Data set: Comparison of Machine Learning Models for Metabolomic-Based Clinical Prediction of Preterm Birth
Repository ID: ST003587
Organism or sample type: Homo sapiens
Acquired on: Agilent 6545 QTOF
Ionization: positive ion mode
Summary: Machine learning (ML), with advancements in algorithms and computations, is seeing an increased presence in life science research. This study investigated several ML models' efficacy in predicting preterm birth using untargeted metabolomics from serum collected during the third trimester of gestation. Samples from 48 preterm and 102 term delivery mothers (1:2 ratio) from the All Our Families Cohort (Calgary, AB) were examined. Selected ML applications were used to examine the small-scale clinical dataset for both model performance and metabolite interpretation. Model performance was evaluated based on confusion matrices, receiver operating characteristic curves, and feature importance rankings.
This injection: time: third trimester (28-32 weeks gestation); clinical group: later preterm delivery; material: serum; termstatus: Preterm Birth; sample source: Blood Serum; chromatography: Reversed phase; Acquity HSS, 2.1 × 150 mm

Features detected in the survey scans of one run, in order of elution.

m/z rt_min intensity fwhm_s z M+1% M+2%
274.180 9.95 1.4e3 3 1 24 -
315.194 9.95 1.3e3 4 - - -
400.125 9.95 8.9e2 3 - - -
197.593 9.95 7.1e2 4 - - -
332.137 9.95 6.2e2 3 - - -
368.218 9.95 5.4e2 3 - - -
177.080 9.95 3.9e2 2 - - -
328.681 9.96 6.2e2 3 - - -
165.054 9.96 5.7e2 5 - - -
421.745 9.96 5.6e2 5 2 61 -
337.176 9.96 4.4e2 2 - - -
174.080 9.96 4.2e2 3 - - -
310.668 9.96 3.5e2 2 - - -
723.485 9.96 2.3e3 10 1 31 -
332.221 9.96 1.6e3 4 - - -
489.338 9.96 1.5e3 8 - - -
349.168 9.96 7.4e2 3 - - -
670.315 9.96 6.1e2 3 - - -
408.122 9.96 5.7e2 5 - - -
253.144 9.96 4.5e2 4 - - -
215.107 9.97 2.2e3 4 2 30 -
161.096 9.97 1.3e3 4 - - -
546.354 9.97 6.5e2 4 - - -
203.106 9.97 4.5e2 2 - - -
410.147 9.97 4.3e2 3 - - -
185.588 9.98 2.1e3 4 2 24 -
249.184 9.98 2.0e3 4 1 18 -
328.179 9.98 1.7e3 3 - - -
209.117 9.98 7.3e2 4 - - -
269.138 9.98 6.3e2 4 - - -
221.117 9.98 5.7e2 5 - - -
718.529 9.98 5.1e2 11 - - -
237.111 9.98 4.0e2 3 - - -
651.911 9.98 3.8e2 11 - - -
297.240 9.98 3.8e2 4 - - -
639.384 9.98 3.7e2 3 - - -
363.156 9.98 3.6e2 2 - - -
293.173 9.98 3.5e2 2 - - -
206.101 9.98 1.6e3 5 2 35 -
370.258 9.99 1.7e3 3 1 24 -
487.832 9.99 1.4e3 12 2 54 -
351.213 9.99 4.3e2 7 - - -
539.317 10.00 6.0e2 5 - - -
107.966 10.00 4.1e2 19 - - -
626.918 10.00 5.1e2 11 - - -
269.208 10.00 5.1e2 13 - - -
98.961 10.00 4.3e2 44 - - -
490.812 10.01 1.4e3 11 - - -
69.994 10.02 3.8e2 19 - - -
246.624 10.02 7.9e2 4 - - -
495.292 10.03 1.6e3 3 1 23 -
476.274 10.03 1.3e3 4 - - -
491.313 10.03 4.7e2 14 - - -
479.319 10.04 3.9e2 8 - - -
629.397 10.04 7.9e2 12 2 67 -
327.192 10.05 7.6e2 6 - - -
305.208 10.06 5.9e2 13 - - -
261.182 10.06 4.3e2 11 - - -
279.195 10.06 3.6e2 2 - - -
674.503 10.06 5.6e2 11 - - -
100.076 10.06 3.5e2 2 - - -
607.383 10.07 1.2e3 12 2 60 -
429.142 10.07 5.6e2 4 - - -
466.321 10.07 7.1e2 12 - - -
604.906 10.08 5.9e2 13 2 59 -
465.820 10.09 1.4e3 12 - - -
457.306 10.09 4.1e2 9 - - -
608.387 10.10 3.9e2 9 - - -
268.649 10.11 5.8e2 5 - - -
580.291 10.12 9.4e2 6 - - -
467.260 10.12 7.7e2 7 - - -
515.312 10.12 1.5e3 4 2 55 -
991.669 10.12 3.8e2 2 - - -
296.146 10.12 3.8e2 5 - - -
276.633 10.12 3.6e2 3 - - -
586.307 10.13 1.2e3 4 1 31 -
295.646 10.13 4.0e2 5 - - -
597.280 10.13 3.9e2 4 - - -
540.316 10.13 3.6e2 3 - - -
297.146 10.14 1.1e3 6 2 39 -
603.297 10.14 7.6e2 4 - - -
445.312 10.14 5.6e2 8 - - -
292.654 10.14 1.2e3 6 - - -
298.145 10.14 4.1e2 7 - - -
140.068 10.15 1.8e3 6 - - -
98.984 10.15 9.1e2 4 - - -
576.279 10.15 5.1e2 6 - - -
267.172 10.15 1.8e3 4 1 17 -
469.301 10.15 4.3e2 11 - - -
312.229 10.16 5.3e2 4 - - -
582.893 10.16 7.9e2 13 2 66 -
869.578 10.17 5.0e2 12 - - -
293.156 10.17 3.8e2 5 - - -
635.433 10.17 2.1e3 10 - - -
446.786 10.17 1.2e3 12 - - -
585.872 10.17 8.6e2 13 2 52 -
69.993 10.18 3.7e2 4 - - -
585.370 10.20 1.6e3 13 - - -
311.145 10.20 3.9e2 9 - - -
636.436 10.20 6.1e2 12 - - -
630.477 10.21 4.5e2 10 - - -
369.099 10.21 4.3e2 2 - - -
443.806 10.22 1.4e3 10 2 40 -
563.859 10.22 1.1e3 12 - - -
475.959 10.22 3.9e2 8 3 82 -
319.224 10.23 1.1e3 5 - - -
321.239 10.23 4.2e2 10 - - -
366.299 10.23 3.7e2 2 - - -
280.654 10.23 6.3e2 6 - - -
561.381 10.24 6.2e2 10 - - -
564.360 10.24 4.4e2 9 - - -
552.365 10.24 3.9e2 8 - - -
522.354 10.25 1.9e3 5 1 27 -
563.357 10.26 2.1e3 12 - - -
115.964 10.26 1.8e3 210 - - -
544.336 10.26 6.7e2 5 - - -
560.880 10.26 9.6e2 12 - - -
69.994 10.26 4.1e2 13 - - -
92.503 10.26 4.0e2 57 - - -
461.283 10.26 3.6e2 10 - - -
680.431 10.27 4.4e2 14 - - -
345.166 10.27 3.4e2 3 - - -
539.368 10.27 6.7e2 14 - - -
243.135 10.27 3.5e2 13 - - -
424.773 10.29 1.1e3 12 2 28 -
421.793 10.29 9.6e2 12 2 50 -
287.197 10.29 4.6e2 3 - - -
293.208 10.29 3.9e2 6 - - -
541.846 10.30 1.2e3 13 - - -
204.138 10.30 7.2e2 4 - - -
538.867 10.31 1.0e3 14 - - -
825.552 10.32 7.4e2 11 - - -
424.271 10.33 2.3e3 12 - - -
541.344 10.33 2.3e3 11 1 20 -
347.260 10.34 3.6e2 3 - - -
480.308 10.35 1.5e3 4 1 22 -
591.406 10.35 1.4e3 9 - - -
166.580 10.35 5.6e2 4 - - -
250.178 10.35 4.3e2 39 - - -
826.556 10.35 3.7e2 7 - - -
178.088 10.35 1.6e3 4 2 26 -
259.631 10.35 3.6e2 4 - - -
502.289 10.36 5.6e2 4 - - -
198.601 10.36 4.7e2 3 - - -
592.409 10.36 4.3e2 8 - - -
399.174 10.37 5.9e2 3 - - -
224.093 10.37 3.4e2 1 - - -
409.265 10.37 6.5e2 8 - - -
438.296 10.37 4.7e2 4 - - -
347.182 10.37 4.6e2 4 - - -
194.593 10.38 1.7e3 4 2 22 -
312.362 10.38 8.9e2 16 - - -
658.418 10.38 6.7e2 13 2 73 -
520.334 10.38 4.8e2 14 - - -
655.939 10.38 4.1e2 12 - - -
249.184 10.38 7.3e2 4 - - -
354.263 10.39 4.4e2 4 - - -
333.145 10.39 4.3e2 3 - - -
795.541 10.39 5.4e2 9 - - -
513.340 10.39 4.0e2 3 - - -
531.351 10.40 1.2e3 4 1 27 -
365.135 10.40 9.4e2 3 - - -
517.355 10.40 6.7e2 11 - - -
285.153 10.41 1.1e3 3 - - -
548.377 10.41 8.0e2 3 - - -
399.780 10.41 4.0e2 7 - - -
633.927 10.41 4.8e2 13 - - -
569.298 10.41 4.4e2 3 - - -
341.207 10.41 3.9e2 7 - - -
533.362 10.41 3.7e2 2 - - -
516.854 10.42 1.2e3 12 - - -
402.760 10.42 7.0e2 11 - - -
263.198 10.43 1.9e3 6 1 20 -
519.833 10.43 1.3e3 11 - - -
636.905 10.43 5.9e2 12 - - -
247.227 10.43 3.7e2 3 - - -
445.312 10.43 8.0e2 4 - - -
781.526 10.44 1.1e3 10 - - -
401.286 10.45 2.0e3 4 1 22 -
104.107 10.45 7.7e2 6 - - -
289.641 10.46 5.9e2 7 - - -
402.258 10.46 1.6e3 12 - - -
636.404 10.47 8.3e2 13 - - -
782.529 10.47 5.0e2 10 - - -
249.124 10.48 6.1e2 4 - - -
634.428 10.48 4.1e2 9 - - -
459.293 10.49 9.7e2 3 1 31 -
504.351 10.49 7.5e2 4 - - -
299.162 10.49 4.1e2 3 - - -
508.338 10.49 3.6e2 13 - - -
476.320 10.49 1.1e3 3 1 29 -
397.197 10.49 3.7e2 2 - - -
495.342 10.51 7.1e2 12 - - -
614.391 10.53 1.1e3 12 - - -
611.913 10.53 5.9e2 13 - - -
298.346 10.53 3.8e2 20 - - -
547.380 10.54 8.5e2 9 - - -
494.841 10.54 1.4e3 12 - - -
732.544 10.55 4.4e2 8 - - -
737.500 10.56 1.3e3 11 - - -
612.415 10.56 4.4e2 10 - - -
321.239 10.56 3.8e2 4 - - -
614.893 10.57 6.9e2 14 - - -
738.504 10.58 5.1e2 11 - - -
380.245 10.58 4.9e2 9 - - -
397.198 10.59 4.6e2 4 - - -
592.378 10.62 1.3e3 12 1 24 -
92.503 10.62 4.3e2 34 - - -
472.827 10.63 1.3e3 11 - - -
475.807 10.63 1.2e3 11 - - -
317.208 10.63 5.8e2 4 - - -
399.199 10.63 5.7e2 4 - - -
592.880 10.64 9.5e2 11 - - -
589.901 10.64 8.7e2 12 1 28 -
236.164 10.64 7.0e2 3 - - -
361.234 10.64 3.7e2 2 - - -
199.093 10.65 1.0e3 4 2 24 -
473.329 10.65 6.7e2 11 - - -
262.144 10.65 2.3e3 4 1 15 -
399.250 10.65 8.0e2 2 - - -
161.096 10.65 7.3e2 4 - - -
296.152 10.65 6.5e2 3 - - -
464.312 10.65 5.7e2 11 - - -
421.231 10.66 1.5e3 3 - - -
590.402 10.66 5.5e2 11 - - -
299.162 10.67 7.4e2 4 - - -
366.138 10.68 1.0e3 8 - - -
568.389 10.68 5.5e2 12 - - -
415.302 10.68 3.4e2 6 - - -
283.224 10.69 5.3e2 6 - - -
570.365 10.71 1.5e3 13 1 25 -
250.178 10.71 3.6e2 4 - - -
693.474 10.72 1.2e3 10 1 38 -
567.887 10.72 9.2e2 11 - - -
327.250 10.73 6.0e2 10 - - -
687.438 10.73 3.8e2 10 - - -
451.316 10.74 5.3e2 10 - - -
570.866 10.75 9.0e2 13 - - -
371.275 10.75 6.4e2 12 - - -
883.594 10.75 3.9e2 9 - - -
450.814 10.75 9.6e2 12 - - -
453.292 10.76 2.0e3 11 1 20 -
397.197 10.76 6.2e2 5 - - -
453.793 10.78 1.0e3 9 - - -
335.124 10.79 1.2e3 4 - - -
107.966 10.79 3.9e2 48 - - -
665.927 10.79 3.7e2 10 - - -
367.187 10.80 1.1e3 5 - - -
281.172 10.81 1.6e3 4 - - -
548.854 10.81 1.0e3 12 - - -
567.349 10.81 4.9e2 6 - - -
545.874 10.81 8.8e2 14 - - -
548.352 10.84 1.7e3 12 - - -
546.376 10.84 6.0e2 14 - - -
640.935 10.85 4.2e2 11 - - -
549.355 10.85 3.8e2 9 - - -
431.279 10.87 1.4e3 11 2 48 -
665.425 10.87 4.6e2 15 - - -
643.412 10.88 6.8e2 13 - - -
438.286 10.88 6.0e2 10 2 65 -
428.801 10.88 5.7e2 13 2 69 -
402.263 10.89 4.5e2 3 - - -
649.448 10.89 7.1e2 10 - - -
117.959 10.89 6.3e2 206 - - -
839.568 10.90 4.6e2 11 - - -
314.304 10.90 7.7e2 4 - - -
269.247 10.90 4.6e2 5 - - -
495.292 10.91 1.0e3 3 1 29 -
339.157 10.91 7.2e2 4 - - -
140.068 10.91 5.0e2 23 - - -
643.914 10.91 4.2e2 13 - - -
250.177 10.92 3.4e2 4 - - -
149.024 10.93 1.3e3 4 - - -
523.861 10.93 7.9e2 13 - - -
663.431 10.93 3.6e2 1 - - -
526.339 10.94 1.7e3 12 - - -
324.216 10.94 1.5e3 3 - - -
579.291 10.94 3.9e2 3 - - -
279.159 10.94 1.1e3 4 1 30 -
89.507 10.94 3.7e2 9 - - -
524.363 10.95 5.8e2 12 - - -
432.276 10.95 4.2e2 4 - - -
411.092 10.95 3.9e2 3 - - -
619.407 10.96 3.9e2 3 - - -
526.841 10.96 9.1e2 11 - - -
619.419 10.97 4.8e2 9 - - -
69.994 10.98 4.1e2 31 - - -
621.399 11.00 7.5e2 14 2 70 -
402.263 11.00 3.5e2 4 - - -
575.375 11.00 3.9e2 3 - - -
795.542 11.01 5.2e2 12 - - -
618.921 11.01 4.4e2 12 - - -
354.262 11.01 4.4e2 2 - - -
531.349 11.02 3.8e2 3 - - -
527.342 11.02 3.5e2 8 - - -
69.994 11.02 4.0e2 7 - - -
186.981 11.03 3.5e2 17 - - -
340.393 11.04 1.2e3 19 - - -
409.265 11.05 7.6e2 11 2 48 -
504.828 11.05 7.3e2 13 - - -
101.071 11.05 3.7e2 6 - - -
502.350 11.06 4.7e2 12 - - -
355.244 11.06 4.4e2 3 - - -
504.326 11.07 1.4e3 12 - - -
399.270 11.07 3.5e2 2 - - -
501.848 11.08 8.7e2 13 - - -
116.971 11.08 4.4e2 120 - - -
327.228 11.09 9.9e2 4 - - -
605.421 11.10 3.7e2 8 - - -
311.145 11.10 3.7e2 6 - - -
599.386 11.11 8.0e2 12 2 72 -
224.164 11.11 3.4e2 13 - - -
327.250 11.12 4.7e2 11 - - -
284.227 11.14 3.5e2 4 - - -
596.908 11.15 5.3e2 14 - - -
581.365 11.16 3.5e2 2 - - -
480.336 11.19 3.5e2 6 - - -
352.245 11.20 4.3e2 4 - - -
482.814 11.20 6.1e2 12 - - -
751.516 11.21 4.6e2 9 - - -
482.313 11.22 1.2e3 12 - - -
577.373 11.22 8.3e2 13 - - -
479.835 11.22 6.9e2 13 - - -
92.503 11.23 3.4e2 5 - - -
366.207 11.23 1.6e3 3 1 21 -
69.994 11.23 4.0e2 10 - - -
577.874 11.25 5.7e2 14 - - -
574.895 11.26 5.0e2 15 - - -
672.432 11.26 4.0e2 5 - - -
101.071 11.26 3.6e2 7 - - -
349.176 11.27 1.5e3 3 1 20 -
391.186 11.27 1.2e3 4 1 23 -
123.964 11.28 3.5e2 13 - - -
551.353 11.28 4.2e2 4 - - -
575.396 11.28 3.9e2 11 - - -
439.188 11.30 9.6e2 4 - - -
385.168 11.30 6.9e2 4 - - -
80.940 11.30 3.5e2 20 - - -
190.599 11.30 3.5e2 2 - - -
509.307 11.31 5.5e2 7 - - -
211.112 11.31 5.1e2 4 - - -
507.328 11.31 3.9e2 7 - - -
460.269 11.31 3.7e2 3 - - -
441.184 11.32 4.1e2 2 - - -
419.276 11.33 4.3e2 8 - - -
384.252 11.33 3.9e2 6 - - -
92.503 11.33 3.4e2 4 - - -
375.249 11.33 4.9e2 7 - - -
463.301 11.34 5.1e2 5 - - -
555.360 11.34 8.7e2 11 - - -
460.802 11.34 4.4e2 11 - - -
321.239 11.34 3.7e2 6 - - -
362.180 11.35 3.7e2 2 - - -
467.307 11.37 6.8e2 9 - - -
555.861 11.37 4.6e2 11 - - -
552.882 11.37 4.6e2 13 2 73 -
145.985 11.38 4.4e2 17 - - -
460.300 11.39 1.0e3 11 - - -
457.822 11.39 6.4e2 11 - - -
361.177 11.42 1.8e3 8 1 20 -
98.961 11.42 4.5e2 97 - - -
140.068 11.42 3.9e2 12 - - -
101.071 11.43 3.4e2 2 - - -
350.305 11.44 4.3e2 3 - - -
628.407 11.44 3.4e2 10 - - -
327.229 11.46 1.5e3 4 1 23 -
561.397 11.46 3.5e2 5 - - -
718.471 11.47 8.2e2 2 1 29 -
78.999 11.47 3.7e2 15 - - -
100.075 11.47 3.4e2 6 - - -
321.238 11.48 5.3e2 3 - - -
92.503 11.49 3.5e2 4 - - -
303.230 11.49 3.9e2 4 - - -
186.981 11.50 4.0e2 13 - - -
325.212 11.50 3.8e2 4 - - -
531.369 11.50 3.7e2 7 - - -
533.347 11.53 6.6e2 14 - - -
530.869 11.53 4.6e2 12 - - -
233.190 11.53 3.5e2 4 - - -
438.286 11.55 4.3e2 8 - - -
429.317 11.55 3.7e2 5 - - -
533.848 11.55 3.5e2 7 - - -
370.431 11.56 3.5e2 5 - - -
80.940 11.57 3.5e2 7 - - -
92.504 11.58 3.7e2 13 - - -
101.071 11.60 4.6e2 17 - - -
107.966 11.60 3.6e2 13 - - -
69.994 11.60 3.5e2 4 - - -
512.502 11.62 1.6e3 6 1 37 -
511.835 11.64 4.1e2 6 - - -
511.334 11.65 6.1e2 15 - - -
425.213 11.66 7.4e2 3 - - -
508.855 11.66 3.8e2 11 - - -
311.218 11.70 4.7e2 3 - - -
124.087 11.71 1.1e3 138 - - -
298.242 11.74 4.2e2 4 - - -
341.265 11.75 8.1e2 5 - - -
297.240 11.76 2.3e3 3 - - -
385.292 11.77 3.8e2 3 - - -
489.321 11.78 4.1e2 12 - - -
